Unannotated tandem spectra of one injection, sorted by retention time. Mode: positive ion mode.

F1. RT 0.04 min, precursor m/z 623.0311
204.972=4, 245.939=4, 269.935=5, 287.945=6, 289.942=9, 290.921=4, 291.938=4, 329.956=4, 331.951=15, 333.946=6
351.960=9, 353.947=4, 373.965=6, 391.970=4, 393.971=21, 395.970=4, 413.973=14, 415.972=12, 455.985=19, 456.975=4
457.982=6, 475.993=27, 477.990=38, 478.980=5, 540.005=100, 541.007=11, 558.018=34, 623.033=93

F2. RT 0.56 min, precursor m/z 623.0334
125.991=4, 289.941=9, 290.918=4, 291.938=4, 329.955=5, 331.954=14, 333.948=7, 349.952=4, 351.966=11, 352.944=5
371.954=5, 373.968=6, 393.972=28, 395.961=5, 411.983=4, 413.979=17, 415.974=14, 455.986=18, 457.986=6, 475.997=24
477.987=38, 478.967=4, 539.918=8, 540.005=96, 541.006=14, 558.018=32, 559.012=6, 623.032=100

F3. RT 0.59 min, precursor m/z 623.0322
125.992=7, 269.934=5, 287.949=5, 289.944=10, 290.925=6, 291.940=6, 292.925=4, 331.951=17, 333.955=4, 349.963=6
351.959=11, 352.946=5, 353.948=6, 373.964=5, 393.972=22, 395.966=8, 413.978=16, 415.977=16, 455.990=21, 457.984=6
475.993=27, 477.988=37, 478.986=8, 540.006=100, 541.013=13, 558.017=38, 559.028=4, 623.031=96

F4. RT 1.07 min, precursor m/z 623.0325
125.990=4, 245.940=4, 247.932=4, 269.937=3, 287.949=6, 289.937=5, 290.928=4, 309.949=4, 329.959=5, 331.950=10
333.947=5, 351.957=10, 353.954=5, 373.964=5, 391.977=4, 393.968=21, 413.977=16, 415.973=15, 455.982=20, 457.975=5
475.997=22, 477.989=40, 478.982=4, 540.006=100, 541.010=11, 558.019=37, 559.018=5, 623.032=91

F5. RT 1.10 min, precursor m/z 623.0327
125.993=4, 204.972=4, 269.936=6, 287.945=6, 289.941=9, 291.939=4, 329.952=4, 331.953=13, 332.934=4, 351.957=11
352.947=5, 353.954=5, 354.942=3, 373.965=5, 393.968=22, 413.977=16, 415.972=12, 416.952=4, 455.983=19, 456.991=4
457.986=8, 475.990=21, 477.988=36, 478.978=5, 540.006=100, 541.010=10, 558.017=34, 623.031=85

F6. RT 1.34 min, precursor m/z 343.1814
114.067=5, 116.074=8, 121.032=6, 123.095=7, 125.062=5, 125.114=6, 126.062=5, 130.070=6, 138.097=6, 152.061=14
153.067=5, 156.990=5, 165.054=5, 179.067=6, 188.040=5, 201.121=7, 202.111=5, 215.027=8, 228.081=6, 229.109=10
233.003=8, 233.035=44, 251.048=14, 255.121=6, 270.045=6, 327.077=100, 328.082=14, 329.091=5

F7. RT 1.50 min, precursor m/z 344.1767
143.115=5, 152.061=7, 153.066=22, 154.081=8, 156.098=6, 157.069=6, 163.069=5, 169.076=7, 170.063=5, 183.096=9
183.116=7, 200.126=6, 200.149=8, 201.127=6, 228.094=11, 229.104=13, 230.093=6, 233.038=29, 251.027=19, 251.053=14
327.012=13, 327.075=100, 328.086=33

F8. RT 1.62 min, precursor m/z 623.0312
247.936=4, 269.936=5, 289.943=8, 290.929=5, 291.942=6, 311.951=5, 331.953=13, 333.949=5, 351.958=7, 352.938=5
353.952=4, 371.965=4, 373.967=4, 393.969=28, 395.963=5, 411.981=4, 413.977=20, 415.967=15, 416.967=5, 455.986=28
457.979=8, 475.995=24, 477.991=37, 478.994=7, 540.006=100, 541.010=13, 558.018=35, 623.032=88

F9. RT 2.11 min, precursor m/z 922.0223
301.140=9, 302.142=5, 482.053=5, 541.097=6, 789.966=6, 922.017=100

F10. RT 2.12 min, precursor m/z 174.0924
130.071=5, 131.057=6, 131.076=8, 145.055=5, 146.101=10, 159.065=23, 174.091=100

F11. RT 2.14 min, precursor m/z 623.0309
125.990=4, 247.930=4, 269.937=4, 288.930=3, 289.943=9, 291.936=4, 329.954=6, 331.954=12, 333.948=3, 351.962=11
352.945=4, 353.957=8, 354.938=4, 373.966=4, 393.965=21, 395.960=5, 411.978=4, 413.974=16, 415.971=11, 455.987=20
457.983=7, 475.992=19, 477.987=38, 540.006=100, 541.005=13, 558.017=36, 559.024=6, 623.031=84

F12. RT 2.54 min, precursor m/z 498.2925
114.069=5, 116.071=12, 130.037=3, 130.090=4, 154.023=4, 154.059=4, 159.113=12, 160.117=5, 169.106=6, 169.130=5
187.107=25, 198.144=5, 202.113=5, 203.116=4, 211.141=4, 213.065=5, 213.123=100, 214.118=8, 268.153=4, 269.120=3
285.102=4, 286.174=4, 287.071=4, 301.076=6, 312.188=4, 400.182=4

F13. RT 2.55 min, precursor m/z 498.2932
95.061=3, 114.067=4, 116.070=11, 157.142=3, 159.114=27, 166.057=4, 169.119=3, 169.140=6, 187.107=25, 188.113=4
197.127=5, 213.123=100, 214.124=9, 215.128=3, 225.129=4, 247.109=3, 254.110=3, 268.168=4, 301.080=4, 312.170=3
333.153=3

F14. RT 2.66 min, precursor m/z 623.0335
204.976=5, 269.938=5, 287.950=6, 289.942=5, 290.928=5, 291.934=3, 329.952=4, 331.955=9, 333.944=5, 351.962=7
352.950=6, 353.956=5, 373.971=3, 393.969=20, 395.969=5, 411.987=4, 413.974=15, 415.975=13, 455.983=17, 457.983=7
475.992=21, 477.988=35, 478.986=4, 540.006=100, 541.007=10, 558.015=26, 559.013=4, 623.031=78

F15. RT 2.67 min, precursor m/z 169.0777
107.048=4, 115.056=15, 116.054=4, 142.062=9, 169.077=100

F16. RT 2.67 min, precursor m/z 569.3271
169.093=4, 195.122=3, 197.134=7, 213.123=100, 214.127=10, 215.140=3, 230.144=4, 233.131=3, 240.134=19, 241.135=3
258.146=6, 312.201=3, 313.185=4, 329.214=4

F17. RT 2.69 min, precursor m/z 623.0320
204.972=4, 247.932=6, 269.938=5, 287.947=5, 289.944=5, 290.931=5, 291.940=4, 311.951=4, 331.955=14, 333.951=5
351.957=10, 353.957=6, 373.965=5, 393.971=24, 395.968=6, 413.980=15, 415.971=17, 455.988=26, 457.981=6, 475.995=25
477.990=43, 478.995=5, 494.003=5, 540.006=100, 541.015=10, 558.017=32, 559.019=4, 623.032=92

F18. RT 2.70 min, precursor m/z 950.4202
167.026=4, 186.077=9, 197.046=13, 197.132=8, 198.054=3, 204.087=32, 213.126=4, 215.049=4, 256.087=8, 274.027=4
274.091=100, 275.054=5, 275.094=20, 276.096=3, 279.075=5, 292.101=50, 293.106=10, 328.123=3, 328.224=5, 329.220=5
414.142=5, 414.190=35, 415.201=8, 454.164=3, 495.180=5, 496.182=4, 622.032=25, 782.410=5

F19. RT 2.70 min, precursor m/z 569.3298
116.068=6, 141.062=4, 141.103=3, 159.073=5, 175.080=4, 213.060=4, 213.123=100, 214.126=18, 223.081=3, 234.067=4
240.129=33, 245.182=4, 258.142=16, 298.157=3, 309.128=5, 312.195=4

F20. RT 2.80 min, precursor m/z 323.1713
101.065=5, 105.075=6, 114.066=5, 116.074=14, 120.080=7, 121.027=22, 138.045=4, 151.038=4, 158.093=7, 158.127=19
159.125=6, 159.165=7, 187.141=5, 191.070=9, 192.092=5, 193.106=6, 203.098=7, 203.150=100, 204.147=12, 213.076=5
217.082=10, 233.029=7, 235.106=6, 236.085=9, 237.137=4, 238.084=7, 261.111=4, 306.152=5

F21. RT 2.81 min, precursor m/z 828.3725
186.076=6, 210.107=6, 213.095=8, 215.139=100, 216.145=19, 225.114=9, 232.087=6, 240.111=5, 240.134=17, 242.073=6
268.131=11, 299.050=8, 327.160=5, 329.107=21, 330.170=11, 338.130=5, 347.115=18, 355.066=10, 355.158=14, 394.163=19
399.176=6, 402.128=5, 412.183=17, 471.228=6, 481.196=6, 596.194=7, 614.238=9, 810.350=6

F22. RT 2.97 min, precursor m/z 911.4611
126.056=4, 167.118=4, 172.100=4, 195.116=6, 219.155=4, 239.093=3, 247.146=5, 259.083=6, 324.157=3, 344.145=3
344.184=8, 355.057=4, 359.018=4, 360.019=3, 361.030=4, 374.155=12, 471.042=4, 471.206=25, 472.210=8, 518.268=4
568.264=24, 569.268=8, 665.140=4, 665.316=100, 666.164=3, 666.323=35, 667.323=9, 812.400=3

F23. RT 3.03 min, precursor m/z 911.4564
98.055=3, 167.108=3, 195.109=5, 219.147=4, 247.142=13, 303.023=3, 344.196=6, 374.158=9, 441.222=5, 471.145=4
471.204=23, 472.211=11, 519.262=3, 568.170=4, 568.265=24, 569.243=5, 665.203=9, 665.315=100, 666.224=4, 666.328=29
667.340=7, 911.454=4

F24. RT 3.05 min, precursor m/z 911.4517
126.058=4, 195.113=7, 219.152=6, 247.153=7, 374.147=8, 394.177=3, 441.248=7, 471.139=5, 471.207=31, 472.166=4
472.205=9, 473.210=3, 538.305=5, 568.210=12, 568.266=25, 569.258=6, 570.266=3, 665.142=5, 665.314=100, 666.206=4
666.319=48, 667.318=14, 812.400=3

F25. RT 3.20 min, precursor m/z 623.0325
125.991=4, 287.950=5, 289.943=9, 290.920=4, 291.944=6, 309.950=4, 329.956=4, 331.954=13, 333.950=4, 351.964=8
352.942=5, 353.952=7, 373.964=4, 393.970=24, 395.963=6, 413.977=15, 415.972=14, 455.983=18, 457.982=7, 475.992=18
477.988=42, 478.982=6, 540.007=100, 541.017=11, 557.938=4, 558.013=32, 559.011=4, 623.035=84

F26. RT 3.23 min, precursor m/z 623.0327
204.973=6, 245.940=5, 287.948=7, 289.941=5, 291.937=5, 292.919=5, 329.959=6, 331.951=14, 333.946=6, 349.968=4
351.958=10, 353.954=6, 373.962=4, 391.969=4, 393.971=26, 413.976=18, 415.970=16, 455.987=19, 457.983=6, 475.993=23
476.979=4, 477.988=39, 478.997=5, 540.007=100, 541.012=14, 558.018=37, 559.025=4, 623.033=95

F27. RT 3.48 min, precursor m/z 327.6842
98.066=14, 116.064=14, 120.080=43, 126.057=15, 152.063=19, 153.069=61, 156.078=10, 169.065=13, 171.079=10, 175.020=9
195.117=12, 213.124=27, 215.023=14, 219.138=27, 220.171=13, 227.090=11, 228.095=26, 229.103=23, 230.117=13, 232.984=9
233.037=100, 247.142=34, 251.048=45, 267.117=9, 294.180=9, 310.180=25, 311.174=10, 325.198=9

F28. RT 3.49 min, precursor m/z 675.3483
98.107=8, 117.081=7, 126.018=8, 126.085=7, 160.088=6, 198.091=6, 213.124=24, 215.142=7, 223.164=6, 235.080=6
243.093=9, 254.119=6, 283.124=6, 315.157=9, 332.144=8, 349.057=11, 349.192=6, 383.205=6, 390.099=11, 391.094=7
404.131=6, 433.120=7, 479.206=6, 481.250=6, 540.628=6, 578.269=12, 579.288=8, 675.351=100

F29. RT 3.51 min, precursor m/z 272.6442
106.047=12, 107.048=7, 112.091=15, 114.069=9, 116.034=9, 125.055=7, 127.090=11, 131.066=6, 145.045=7, 152.069=10
157.113=7, 163.075=7, 166.086=8, 167.076=7, 169.098=12, 172.110=9, 175.120=11, 184.104=10, 185.108=9, 196.099=6
211.119=100, 212.113=24, 213.121=7, 225.143=8, 228.106=7, 228.142=25, 240.135=8, 240.163=7

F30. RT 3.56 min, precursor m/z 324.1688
110.069=40, 116.039=16, 129.093=22, 130.087=16, 147.119=20, 152.062=23, 153.072=76, 161.130=16, 166.055=19, 170.994=19
171.111=24, 173.140=16, 181.045=22, 181.104=19, 186.124=50, 201.122=54, 202.125=34, 219.153=21, 220.110=28, 226.115=16
228.096=29, 232.997=19, 233.035=100, 243.144=17, 251.001=27, 251.044=71, 255.208=33, 258.159=18

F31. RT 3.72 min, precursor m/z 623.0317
125.992=4, 269.939=4, 274.931=4, 287.946=4, 289.940=7, 290.922=4, 291.939=4, 329.957=4, 331.954=10, 333.946=5
349.962=3, 351.961=10, 353.958=4, 373.964=7, 393.969=22, 395.963=5, 413.974=14, 415.971=16, 455.985=20, 457.985=8
475.993=26, 477.990=41, 494.000=3, 540.006=100, 541.006=12, 558.019=32, 559.012=4, 623.031=90

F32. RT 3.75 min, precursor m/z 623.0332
125.993=5, 204.979=5, 247.932=4, 269.938=6, 287.940=4, 289.946=5, 290.927=6, 291.934=6, 311.947=5, 329.956=4
331.954=11, 333.950=6, 351.958=8, 393.971=22, 395.968=5, 413.979=12, 415.972=12, 416.959=4, 455.988=20, 457.982=9
475.990=23, 477.987=38, 478.992=4, 540.006=100, 541.006=10, 558.017=35, 559.023=6, 623.033=97

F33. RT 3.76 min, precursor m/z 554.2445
129.104=1, 148.005=1, 155.081=1, 197.139=2, 199.152=1, 213.116=1, 229.117=1, 255.059=2, 275.108=1, 299.051=1
322.061=1, 323.174=1, 500.209=7, 501.216=3, 502.218=2, 518.219=10, 519.220=4, 521.227=1, 534.220=2, 535.239=1
536.092=1, 536.235=17, 536.301=1, 537.176=1, 537.238=5, 538.218=1, 552.225=3, 554.247=100

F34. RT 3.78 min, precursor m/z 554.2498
116.074=4, 161.121=4, 195.114=4, 197.124=4, 201.126=5, 206.019=4, 209.126=5, 213.109=5, 213.130=8, 225.045=5
246.160=4, 249.116=6, 285.010=4, 318.055=4, 433.215=4, 464.112=4, 500.206=8, 518.212=19, 519.212=11, 520.221=5
534.212=7, 536.237=43, 537.237=17, 538.249=6, 541.673=4, 551.213=6, 552.230=8, 554.246=100

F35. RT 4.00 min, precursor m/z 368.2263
110.072=100, 116.075=9, 122.064=6, 126.031=6, 138.067=9, 156.078=14, 157.093=6, 164.115=20, 166.044=7, 166.065=16
173.138=6, 178.126=10, 188.108=7, 191.113=10, 197.106=6, 209.138=20, 220.101=22, 223.118=9, 223.157=28, 232.116=6
237.139=24, 238.134=10, 251.153=8, 252.156=6, 269.167=36, 279.156=6, 301.108=6, 366.127=7

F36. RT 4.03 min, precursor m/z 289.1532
110.073=17, 112.085=8, 114.071=8, 129.103=7, 146.058=22, 159.071=10, 169.051=7, 170.064=25, 173.069=12, 184.076=83
185.075=23, 186.074=15, 186.131=10, 187.088=9, 188.066=11, 198.059=18, 201.062=9, 202.077=11, 215.058=11, 215.085=11
216.066=34, 226.109=8, 228.135=60, 229.136=100, 230.088=7, 230.136=30, 254.118=10, 289.154=34

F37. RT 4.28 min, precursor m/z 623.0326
204.973=4, 245.938=4, 269.935=4, 287.949=5, 289.943=8, 290.928=5, 291.935=4, 329.955=4, 331.955=13, 333.944=4
349.967=4, 351.958=9, 353.955=6, 373.965=5, 393.971=23, 395.966=5, 413.978=15, 415.973=13, 455.988=22, 457.986=8
475.993=24, 477.990=43, 478.984=5, 540.006=100, 541.005=11, 558.017=36, 559.014=4, 623.032=98

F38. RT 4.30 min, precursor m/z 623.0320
125.993=5, 245.936=4, 269.937=4, 287.949=5, 289.941=6, 290.929=5, 291.937=4, 309.954=3, 329.959=4, 331.953=12
333.945=5, 351.959=9, 353.953=6, 393.970=23, 395.968=4, 413.974=13, 415.969=11, 416.954=4, 455.988=18, 457.985=6
475.991=22, 477.989=41, 478.982=4, 540.006=100, 541.008=13, 558.016=32, 559.015=4, 623.032=90

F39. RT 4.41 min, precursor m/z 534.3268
126.024=31, 133.104=21, 148.006=13, 159.114=23, 173.101=16, 183.120=14, 185.134=15, 199.149=22, 209.134=16, 211.150=16
213.128=15, 225.165=13, 227.140=13, 250.110=23, 250.254=28, 251.180=15, 262.252=100, 263.253=27, 267.174=20, 280.263=66
281.265=21, 292.264=13, 304.265=17, 322.276=22, 393.275=20, 395.302=18, 411.292=33, 518.294=17

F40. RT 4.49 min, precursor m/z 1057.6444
292.120=3, 308.153=4, 379.299=3, 395.292=9, 464.282=100, 465.285=33, 466.287=9, 482.291=13, 483.296=4, 502.297=16
503.301=5, 504.313=56, 505.313=16, 506.315=5, 520.308=78, 521.313=25, 522.319=27, 523.325=8, 536.305=3, 538.317=55
539.324=18, 540.323=9, 556.328=16, 557.335=5, 558.335=3

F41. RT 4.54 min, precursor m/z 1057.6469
250.111=4, 379.298=7, 504.313=100, 505.316=28, 506.315=9, 522.323=33, 523.326=11, 524.330=3, 540.336=10, 558.343=6

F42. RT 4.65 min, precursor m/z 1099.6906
504.312=29, 505.317=10, 506.327=100, 507.332=32, 508.329=8, 522.323=47, 523.326=15, 524.335=19, 525.339=5, 540.335=7
542.347=6, 558.346=4

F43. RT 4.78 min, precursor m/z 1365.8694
506.327=100, 507.331=31, 508.326=11, 522.324=5, 524.340=73, 525.271=3, 525.343=24, 526.338=9, 540.334=4, 542.348=35
543.355=12, 544.354=4, 546.323=4, 558.344=5, 564.333=54, 565.334=18, 566.337=6, 1083.702=21, 1084.704=16, 1085.702=8
1086.705=3, 1105.683=16, 1106.673=9, 1107.677=6

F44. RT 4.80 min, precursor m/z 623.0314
204.974=4, 287.947=3, 289.941=7, 290.925=5, 291.940=6, 311.953=4, 331.953=13, 349.966=3, 351.960=7, 353.958=5
391.972=3, 393.969=23, 395.965=5, 413.974=13, 415.969=13, 455.987=20, 457.984=7, 475.995=20, 477.991=40, 478.978=4
539.872=4, 540.006=100, 541.009=14, 558.018=35, 559.021=4, 623.033=89

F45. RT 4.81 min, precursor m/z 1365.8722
506.185=3, 506.327=100, 507.331=39, 508.331=11, 522.322=4, 524.239=4, 524.339=88, 525.343=30, 526.336=10, 527.346=3
540.339=3, 542.350=43, 543.352=14, 544.345=4, 546.324=4, 558.346=4, 564.332=70, 565.333=25, 566.344=8, 1083.707=30
1084.703=19, 1085.709=9, 1086.705=4, 1105.673=17, 1106.679=11, 1107.689=6

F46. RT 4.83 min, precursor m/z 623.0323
204.974=3, 245.934=3, 289.941=6, 290.932=4, 311.947=4, 329.957=4, 331.953=10, 333.950=4, 351.961=9, 353.957=4
373.958=4, 393.970=19, 395.964=5, 413.974=13, 415.970=13, 455.988=18, 457.987=5, 475.990=24, 477.989=36, 478.985=5
540.004=90, 541.008=11, 558.018=33, 559.025=5, 623.032=100

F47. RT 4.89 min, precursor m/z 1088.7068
506.328=100, 507.332=80, 508.330=33, 509.330=7, 524.338=10, 525.342=9, 526.339=4

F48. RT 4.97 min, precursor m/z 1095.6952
504.312=3, 506.329=100, 507.332=23, 508.327=5, 524.339=40, 525.340=8, 542.351=15, 546.325=5, 564.334=26, 565.334=9
566.340=3, 1083.708=4

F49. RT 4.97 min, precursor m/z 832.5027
215.184=4, 250.109=3, 356.192=4, 381.297=3, 396.221=6, 506.329=100, 507.205=3, 507.332=39, 508.326=11, 524.339=7
528.265=4, 528.315=11, 544.281=6, 546.249=3, 546.324=10, 564.332=25, 565.342=7, 586.315=4

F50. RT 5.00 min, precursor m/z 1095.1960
504.311=3, 506.327=100, 507.333=26, 508.333=8, 522.328=5, 524.340=41, 525.344=10, 526.331=3, 542.348=13, 546.324=7
564.331=41, 565.334=16, 566.327=5, 1083.714=4

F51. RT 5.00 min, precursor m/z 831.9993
201.167=3, 316.156=3, 344.181=4, 381.311=4, 506.331=100, 507.331=32, 508.333=16, 524.341=9, 528.314=16, 544.249=3
544.292=6, 545.282=4, 546.314=10, 547.332=4, 564.277=4, 564.331=29, 565.329=6, 586.322=5, 829.045=3

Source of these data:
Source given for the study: animalia
Mass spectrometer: maXis
Preparation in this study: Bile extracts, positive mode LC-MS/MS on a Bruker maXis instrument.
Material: bile
Method: positive mode LC-MS/MS, maXis
Dataset: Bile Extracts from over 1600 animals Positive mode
